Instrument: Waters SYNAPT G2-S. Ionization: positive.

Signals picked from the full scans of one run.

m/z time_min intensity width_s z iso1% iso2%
146.980 9.68 5.5e2 112 - - -
427.304 9.68 4.2e2 23 - - -
287.146 9.68 4.2e2 61 - - -
171.063 9.68 4.0e2 33 - - -
343.172 9.68 3.5e2 59 - - -
179.118 9.68 3.2e2 48 - - -
455.276 9.68 3.2e2 16 - - -
200.237 9.68 3.1e2 48 - - -
214.113 9.68 3.1e2 59 - - -
436.857 9.68 2.8e2 75 - - -
291.155 9.68 2.7e2 80 - - -
126.078 9.68 2.4e2 59 - - -
522.594 9.74 1.7e3 12 - - -
179.064 9.74 1.2e3 270 - - -
250.178 9.74 9.7e2 36 - - -
383.276 9.74 5.4e2 28 - - -
294.939 9.74 5.4e2 64 - - -
151.086 9.74 3.8e2 71 - - -
456.837 9.74 3.7e2 80 - - -
302.078 9.74 3.2e2 61 - - -
524.824 9.74 3.1e2 76 - - -
770.848 9.74 3.1e2 44 - - -
167.080 9.74 2.6e2 84 - - -
272.191 9.74 2.5e2 56 - - -
457.269 9.74 1.7e2 36 - - -
624.845 9.82 4.3e2 84 - - -
329.157 9.82 3.3e2 23 - - -
189.051 9.82 2.6e2 88 - - -
164.107 9.82 2.3e2 80 - - -
231.144 9.82 1.8e2 28 - - -
171.100 9.87 1.2e3 128 - - -
378.901 9.87 5.2e2 64 - - -
325.198 9.87 4.4e2 52 - - -
229.106 9.87 4.4e2 79 - - -
153.102 9.87 2.7e2 48 - - -
225.110 9.87 2.7e2 137 - - -
245.078 9.87 2.0e2 23 - - -
847.705 9.87 1.9e2 28 - - -
144.982 9.95 1.1e3 103 - - -
239.089 9.95 8.6e2 136 - - -
838.837 9.95 4.9e2 67 - - -
189.114 9.95 4.6e2 112 - - -
488.871 9.95 4.5e2 80 - - -
220.111 9.95 4.3e2 47 - - -
151.123 9.95 3.7e2 167 - - -
760.821 9.95 3.2e2 80 - - -
199.095 9.95 3.2e2 147 - - -
338.108 9.95 2.9e2 80 - - -
190.097 9.95 2.4e2 44 - - -
610.181 9.95 2.4e2 56 - - -
174.103 9.95 2.3e2 56 - - -
166.085 9.95 2.2e2 39 - - -
124.076 9.95 2.1e2 20 - - -
176.082 9.95 1.5e2 41 - - -
249.184 10.01 1.4e3 24 - - -
466.317 10.01 1.3e3 20 - - -
315.178 10.01 9.6e2 253 - - -
176.118 10.01 6.9e2 47 - - -
255.120 10.01 4.6e2 164 - - -
293.208 10.01 3.8e2 67 - - -
262.114 10.01 3.5e2 88 - - -
295.151 10.01 3.3e2 43 - - -
262.180 10.01 3.2e2 31 - - -
289.123 10.01 2.9e2 47 - - -
152.082 10.01 2.7e2 39 - - -
180.101 10.01 2.6e2 126 - - -
309.167 10.01 2.2e2 43 - - -
815.708 10.01 2.0e2 28 - - -
469.326 10.01 1.8e2 28 - - -
327.228 10.07 7.7e2 20 - - -
163.098 10.07 5.4e2 242 - - -
245.136 10.07 4.7e2 163 - - -
241.177 10.07 3.8e2 75 - - -
302.164 10.07 2.3e2 63 - - -
178.159 10.07 2.3e2 155 - - -
363.249 10.14 6.0e2 24 - - -
383.314 10.14 5.2e2 24 - - -
106.951 10.14 4.9e2 69 - - -
422.881 10.14 3.4e2 64 - - -
263.123 10.14 3.1e2 60 - - -
770.854 10.14 3.0e2 55 - - -
339.285 10.14 2.6e2 21 - - -
271.114 10.14 2.5e2 80 - - -
305.206 10.14 2.3e2 23 - - -
219.110 10.14 2.1e2 44 - - -
839.747 10.14 1.8e2 24 - - -
362.925 10.20 2.1e3 142 - - -
471.365 10.20 1.4e3 20 - - -
495.338 10.20 1.2e3 20 - - -
365.266 10.20 1.2e3 31 - - -
427.337 10.20 1.1e3 16 - - -
385.233 10.20 7.0e2 44 - - -
284.293 10.20 6.3e2 31 - - -
167.118 10.20 3.2e2 96 - - -
237.109 10.20 2.9e2 103 - - -
163.123 10.20 2.9e2 116 - - -
703.545 10.20 2.5e2 52 - - -
182.191 10.20 1.7e2 41 - - -
215.089 10.28 8.0e2 96 - - -
307.151 10.28 2.6e2 78 - - -
165.048 10.28 2.6e2 28 - - -
132.080 10.28 2.5e2 52 - - -
592.810 10.28 2.0e2 59 - - -
368.425 10.28 1.8e2 52 - - -
140.082 10.28 1.5e2 40 - - -
120.080 10.28 1.4e2 44 - - -
349.271 10.34 8.2e2 24 - - -
147.091 10.34 3.5e2 32 - - -
130.159 10.34 3.4e2 68 - - -
257.099 10.34 2.8e2 20 - - -
311.216 10.34 2.4e2 70 - - -
269.137 10.34 2.3e2 60 - - -
360.362 10.34 2.3e2 63 - - -
289.127 10.34 2.3e2 52 - - -
241.103 10.34 2.0e2 47 - - -
192.176 10.34 1.8e2 32 - - -
626.846 10.34 1.5e2 36 - - -
125.082 10.41 2.1e3 258 - - -
634.872 10.41 5.9e2 108 - - -
258.279 10.41 4.5e2 59 - - -
373.220 10.41 4.2e2 190 - - -
190.110 10.41 3.5e2 78 - - -
290.075 10.41 2.4e2 99 - - -
310.912 10.41 2.3e2 98 - - -
298.242 10.41 1.7e2 20 - - -
524.359 10.47 1.5e3 11 - - -
138.103 10.47 9.3e2 233 - - -
343.131 10.47 6.5e2 36 - - -
446.887 10.47 3.9e2 147 - - -
354.894 10.47 3.3e2 94 - - -
304.300 10.47 3.1e2 47 - - -
388.846 10.47 3.1e2 32 - - -
366.145 10.47 2.8e2 23 - - -
134.072 10.47 2.8e2 52 - - -
259.094 10.47 2.6e2 36 - - -
333.151 10.47 1.7e2 28 - - -
411.118 10.47 1.7e2 23 - - -
781.141 10.47 1.6e2 28 - - -
279.094 10.53 7.1e2 28 - - -
157.084 10.53 6.7e2 270 - - -
139.098 10.53 4.9e2 96 - - -
326.378 10.53 2.6e2 59 - - -
249.109 10.53 2.4e2 83 - - -
514.872 10.53 2.4e2 67 - - -
153.102 10.53 2.2e2 83 - - -
134.096 10.53 2.0e2 39 - - -
770.839 10.53 1.9e2 31 - - -
429.239 10.61 1.4e3 16 - - -
114.066 10.61 6.5e2 90 - - -
379.114 10.61 4.9e2 11 - - -
351.098 10.61 3.9e2 75 - - -
149.022 10.61 3.1e2 31 - - -
174.938 10.61 3.0e2 100 - - -
192.138 10.61 2.8e2 67 - - -
758.220 10.61 2.5e2 36 - - -
421.339 10.61 2.5e2 40 - - -
208.132 10.61 2.0e2 28 - - -
156.080 10.61 1.9e2 68 - - -
180.067 10.61 1.4e2 52 - - -
273.093 10.66 3.8e2 119 - - -
361.146 10.66 3.1e2 163 - - -
174.102 10.66 2.4e2 68 - - -
759.217 10.66 2.1e2 39 - - -
253.103 10.66 1.6e2 32 - - -
553.378 10.74 1.1e3 16 - - -
231.124 10.74 4.0e2 43 - - -
153.113 10.74 2.9e2 124 - - -
180.113 10.74 2.9e2 111 - - -
171.120 10.74 2.6e2 28 - - -
221.115 10.74 2.3e2 51 - - -
229.069 10.74 1.9e2 16 - - -
127.087 10.74 1.9e2 40 - - -
180.080 10.74 1.3e2 28 - - -
213.146 10.80 7.8e2 60 1 25 -
144.081 10.80 5.4e2 127 - - -
310.834 10.80 1.8e2 32 - - -
188.118 10.80 1.8e2 24 - - -
175.122 10.80 1.7e2 47 - - -
242.925 10.87 8.2e2 155 - - -
305.156 10.87 3.8e2 83 - - -
299.110 10.87 3.4e2 99 - - -
302.144 10.87 3.3e2 166 - - -
329.155 10.87 2.7e2 36 - - -
757.699 10.87 2.5e2 79 - - -
275.162 10.87 2.4e2 83 - - -
675.519 10.87 2.4e2 36 - - -
388.850 10.87 2.1e2 36 - - -
165.049 10.87 2.0e2 24 - - -
203.129 10.87 1.7e2 47 - - -
245.078 10.87 1.5e2 36 - - -
121.077 10.87 1.5e2 31 - - -
228.233 10.87 1.4e2 36 - - -
691.493 10.87 1.3e2 24 - - -
174.082 10.93 9.4e2 221 - - -
139.123 10.93 3.0e2 142 - - -
165.139 10.93 2.8e2 71 - - -
221.075 10.93 2.4e2 71 - - -
161.019 10.93 2.3e2 68 - - -
304.302 10.93 2.3e2 43 - - -
262.116 10.93 2.1e2 20 - - -
650.845 10.93 1.7e2 39 - - -
126.067 10.93 1.6e2 39 - - -
582.401 10.99 1.3e3 20 - - -
152.118 10.99 6.2e2 20 - - -
108.081 10.99 4.5e2 47 - - -
846.703 10.99 4.1e2 52 - - -
229.103 10.99 3.4e2 36 - - -
269.209 10.99 2.6e2 122 - - -
148.112 10.99 2.6e2 75 - - -
457.272 11.07 8.2e2 24 - - -
107.060 11.12 3.6e2 47 - - -
243.939 11.12 3.2e2 28 - - -
272.191 11.12 1.8e2 107 - - -
299.115 11.12 1.7e2 36 - - -
219.110 11.12 1.5e2 47 - - -
776.791 11.12 1.3e2 40 - - -
149.108 11.20 3.7e2 47 - - -
194.116 11.20 3.0e2 68 - - -
231.084 11.20 2.5e2 68 - - -
178.099 11.20 2.3e2 39 - - -
192.113 11.20 2.1e2 51 - - -
284.330 11.20 1.9e2 24 - - -
175.035 11.20 1.8e2 51 - - -
262.134 11.20 1.8e2 28 - - -
352.897 11.26 8.8e2 199 - - -
611.924 11.26 5.3e2 15 - - -
135.005 11.26 5.3e2 28 - - -
184.111 11.26 2.3e2 23 - - -
490.865 11.26 1.9e2 43 - - -
421.234 11.34 5.4e2 31 - - -
175.132 11.34 5.0e2 20 - - -
831.727 11.34 3.8e2 55 - - -
844.739 11.34 3.6e2 11 - - -
221.114 11.34 3.2e2 88 - - -
175.954 11.34 2.7e2 71 - - -
369.295 11.34 2.7e2 51 - - -
164.107 11.34 2.5e2 47 - - -
152.107 11.34 2.3e2 47 - - -
393.296 11.39 6.3e2 134 - - -
265.141 11.39 3.0e2 161 - - -
133.076 11.39 2.8e2 91 - - -
455.310 11.39 2.1e2 39 - - -
191.118 11.39 2.0e2 70 - - -
144.102 11.39 1.7e2 62 - - -
175.083 11.39 1.6e2 55 - - -
137.108 11.45 6.7e2 257 - - -
255.122 11.45 3.1e2 75 - - -
399.303 11.45 2.9e2 36 - - -
291.193 11.45 2.4e2 119 - - -
179.117 11.45 2.4e2 67 - - -
488.873 11.45 2.3e2 55 - - -
152.082 11.45 2.2e2 130 - - -
259.093 11.45 2.1e2 98 - - -
305.245 11.45 1.6e2 47 - - -
771.607 11.53 3.4e2 51 1 64 -
267.156 11.53 2.0e2 59 - - -
241.106 11.53 1.9e2 32 - - -
845.703 11.58 5.6e2 63 - - -
367.152 11.58 4.4e2 16 - - -
253.141 11.58 3.1e2 24 - - -
234.894 11.58 2.7e2 75 - - -
118.065 11.58 2.2e2 83 - - -
104.071 11.58 2.0e2 75 - - -
375.250 11.58 2.0e2 71 - - -
815.709 11.58 1.8e2 40 - - -
394.301 11.58 1.7e2 28 - - -
692.838 11.58 1.5e2 40 - - -
243.120 11.66 1.0e3 177 - - -
130.066 11.66 5.1e2 24 - - -
317.121 11.66 4.3e2 55 - - -
182.191 11.66 3.0e2 78 - - -
164.143 11.66 2.7e2 174 - - -
207.124 11.66 2.2e2 80 - - -
217.145 11.66 1.6e2 51 - - -
150.978 11.66 1.3e2 47 - - -
357.146 11.72 2.3e3 28 1 19 -
425.134 11.72 6.1e2 20 - - -
150.102 11.72 4.8e2 99 - - -
329.233 11.72 3.3e2 52 - - -
831.739 11.72 2.7e2 39 - - -
429.241 11.72 2.4e2 36 - - -
235.166 11.72 2.2e2 88 - - -
321.240 11.72 2.0e2 60 - - -
166.121 11.72 1.7e2 23 - - -
142.124 11.72 1.7e2 47 - - -
801.692 11.72 1.7e2 31 - - -
261.109 11.80 1.7e3 278 1 21 -
845.693 11.80 6.3e2 40 1 65 -
261.146 11.80 4.9e2 142 - - -
136.022 11.80 4.2e2 55 - - -
262.179 11.80 3.5e2 15 - - -
124.076 11.80 3.3e2 104 - - -
179.128 11.80 2.6e2 28 - - -
745.589 11.80 2.3e2 78 - - -
457.347 11.80 2.2e2 55 - - -
265.174 11.80 1.9e2 24 - - -
307.150 11.80 1.8e2 32 - - -
202.077 11.80 1.8e2 47 - - -
251.162 11.80 1.7e2 44 - - -
685.196 11.80 1.6e2 24 - - -
165.113 11.85 7.7e2 222 - - -
293.175 11.85 5.3e2 63 - - -
144.082 11.85 4.2e2 43 - - -
220.108 11.85 2.7e2 55 - - -
257.100 11.85 2.2e2 28 - - -
327.250 11.85 1.7e2 75 - - -
469.328 11.91 9.7e2 24 1 33 -
174.128 11.91 9.4e2 55 - - -
166.110 11.91 3.6e2 135 - - -
221.162 11.91 2.9e2 63 - - -
368.422 11.91 2.2e2 44 - - -
199.092 11.91 1.9e2 28 - - -
162.104 11.99 6.6e2 28 - - -
666.984 11.99 2.5e2 24 - - -
277.104 11.99 2.4e2 99 - - -
573.849 11.99 2.0e2 39 - - -
773.624 11.99 1.9e2 23 - - -
263.127 11.99 1.8e2 32 - - -
181.092 11.99 1.8e2 20 - - -
226.216 11.99 1.7e2 39 - - -
149.021 11.99 1.4e2 23 - - -
354.285 12.04 4.9e2 111 - - -
130.159 12.04 4.6e2 39 - - -
136.087 12.04 3.6e2 91 - - -
123.100 12.04 2.8e2 71 - - -
815.700 12.04 2.7e2 24 - - -
412.852 12.04 2.4e2 43 - - -
136.075 12.04 2.4e2 55 - - -
304.299 12.04 2.3e2 83 - - -
271.115 12.04 2.0e2 28 - - -
172.154 12.04 1.9e2 52 - - -
473.342 12.04 1.8e2 32 - - -
825.769 12.04 1.8e2 31 - - -
243.084 12.04 1.6e2 91 - - -
274.169 12.12 4.6e2 98 - - -
250.179 12.12 4.1e2 96 - - -
103.075 12.12 4.0e2 44 - - -
136.049 12.12 2.5e2 36 - - -
325.197 12.12 2.4e2 126 - - -
354.896 12.12 2.3e2 40 - - -
193.083 12.12 1.9e2 39 - - -
415.271 12.12 1.4e2 24 - - -
168.113 12.12 1.4e2 32 - - -
150.128 12.18 4.6e2 173 - - -
175.085 12.18 2.8e2 31 - - -
237.110 12.18 2.4e2 59 - - -
436.858 12.18 1.9e2 47 - - -
160.088 12.18 1.8e2 36 - - -
201.073 12.26 1.2e3 250 - - -
199.181 12.26 9.0e2 170 - - -
393.298 12.26 6.3e2 60 1 33 -
258.280 12.26 3.4e2 51 - - -
442.294 12.26 2.9e2 47 - - -
184.114 12.26 2.6e2 28 - - -
178.134 12.26 2.4e2 63 - - -
241.105 12.26 1.8e2 44 - - -
141.102 12.26 1.8e2 88 - - -
111.067 12.26 1.7e2 32 - - -
218.158 12.26 1.3e2 39 - - -
123.092 12.31 1.2e3 241 - - -
218.922 12.31 2.9e2 48 - - -
189.051 12.31 2.2e2 78 - - -
310.205 12.31 2.0e2 24 - - -
280.094 12.31 1.7e2 36 - - -
221.086 12.31 1.6e2 24 - - -
245.079 12.37 1.9e2 32 - - -
173.108 12.37 1.7e2 80 - - -
158.097 12.45 8.6e2 245 - - -
161.019 12.45 3.6e2 62 - - -
134.096 12.45 2.6e2 99 - - -
698.484 12.45 2.5e2 16 2 61 -
221.165 12.45 2.4e2 24 - - -
194.130 12.45 2.1e2 127 - - -
166.135 12.45 2.1e2 55 - - -
145.085 12.45 1.6e2 23 - - -
166.097 12.50 7.2e2 246 - - -
109.076 12.50 6.3e2 40 - - -
153.102 12.50 2.9e2 63 - - -
350.254 12.50 2.8e2 51 - - -
757.705 12.50 2.7e2 16 - - -
126.086 12.50 2.2e2 55 - - -
180.102 12.50 2.2e2 40 - - -
329.201 12.50 1.8e2 47 - - -
773.625 12.50 1.5e2 31 - - -
207.098 12.58 3.3e2 55 - - -
180.113 12.58 2.8e2 80 - - -
331.225 12.58 2.5e2 44 - - -
603.533 12.58 2.4e2 28 - - -
329.228 12.58 2.3e2 24 - - -
611.188 12.58 2.1e2 28 - - -
255.157 12.58 1.6e2 28 - - -
180.080 12.58 1.2e2 28 - - -
467.203 12.64 1.5e3 20 - - -
331.204 12.64 3.2e2 44 - - -
175.955 12.64 2.8e2 36 - - -
164.106 12.64 2.7e2 20 - - -
151.098 12.64 2.4e2 91 - - -
126.078 12.64 2.3e2 63 - - -
167.093 12.64 1.9e2 44 - - -
162.102 12.72 5.6e2 59 - - -
